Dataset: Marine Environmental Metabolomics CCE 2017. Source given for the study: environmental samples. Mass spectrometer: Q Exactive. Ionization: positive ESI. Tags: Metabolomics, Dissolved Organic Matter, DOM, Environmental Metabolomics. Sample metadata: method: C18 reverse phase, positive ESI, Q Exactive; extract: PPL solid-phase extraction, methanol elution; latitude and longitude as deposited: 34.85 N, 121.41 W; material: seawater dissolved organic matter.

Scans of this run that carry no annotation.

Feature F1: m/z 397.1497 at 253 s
strong (>30%): 157.102 199.112 215.107 227.108 241.123 245.117 255.102 269.118 271.133 273.113 287.128 297.112 301.107 305.139 315.122 315.160 333.134 343.119 351.146 361.129 379.139 397.146

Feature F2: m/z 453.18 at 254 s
strong (>30%): 215.107 227.107 239.108 241.122 283.133 297.112 301.143 325.143 329.138 343.116 343.153 353.139 371.150 389.123 389.165 399.144 407.129 417.115 417.163 435.125 435.177 447.348

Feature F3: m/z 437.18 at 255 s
strong (>30%): 211.112 241.124 267.138 283.133 299.129 309.148 311.128 313.143 327.123 327.160 337.144 345.134 355.118 355.155 373.124 373.173 383.153 391.137 401.116 401.169 419.135 419.186

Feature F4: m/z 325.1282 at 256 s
strong (>30%): 145.101 159.117 161.096 173.096 175.112 177.091 187.112 191.107 201.091 215.107 217.123 219.102 233.117 243.102 243.138 261.113 261.148 279.122 289.108 307.119 307.157 325.130

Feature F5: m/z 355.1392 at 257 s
strong (>30%): 159.117 173.096 187.112 189.091 191.107 201.127 203.107 217.123 227.107 231.102 245.117 247.133 263.127 273.112 273.149 291.123 301.107 309.134 319.118 319.155 337.130 355.139

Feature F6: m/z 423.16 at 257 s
strong (>30%): 211.112 241.122 253.123 257.117 267.138 269.118 271.130 295.133 299.128 313.107 313.144 331.118 341.139 345.135 359.113 359.151 369.133 377.117 377.166 387.145 405.117 405.159

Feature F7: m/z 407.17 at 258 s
strong (>30%): 211.113 227.107 255.138 269.118 279.138 297.112 297.149 301.143 315.123 325.107 325.144 343.119 343.157 361.129 371.108 371.152 389.125 389.165 407.176
medium (5-30%): 239.107 253.123 315.159

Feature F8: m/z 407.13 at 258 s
strong (>30%): 343.118 343.156 371.151 389.125 389.167 407.133
medium (5-30%): 199.112 211.112 227.108 241.123 255.102 255.139 269.118 283.133 297.112 297.149 315.123 315.159 325.107 325.144 361.126 371.111

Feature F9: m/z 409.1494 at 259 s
strong (>30%): 257.117 271.133 285.112 299.128 317.139 327.123 345.135 363.146 373.127 391.140 409.150
medium (5-30%): 171.117 215.107 239.108 253.123 255.139 281.118 283.133 285.148 301.144 327.160 355.116

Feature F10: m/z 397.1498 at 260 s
strong (>30%): 189.091 215.106 225.128 227.107 231.102 241.123 245.117 259.133 269.117 273.113 287.128 291.123 297.112 305.139 315.122 315.159 333.134 343.118 351.145 361.129 379.138 397.145

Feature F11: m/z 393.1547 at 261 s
strong (>30%): 311.128 329.139 357.135 375.145 393.156
medium (5-30%): 157.101 173.096 185.096 199.112 201.091 213.092 213.128 223.112 227.108 241.122 255.138 267.138 269.117 283.133 287.127 301.144 347.150

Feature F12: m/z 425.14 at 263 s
strong (>30%): 227.107 255.102 255.138 269.118 271.133 273.112 283.133 287.128 297.112 315.122 325.144 333.134 343.118 343.155 361.129 361.166 379.138 389.117 389.168 407.134 407.182 425.135
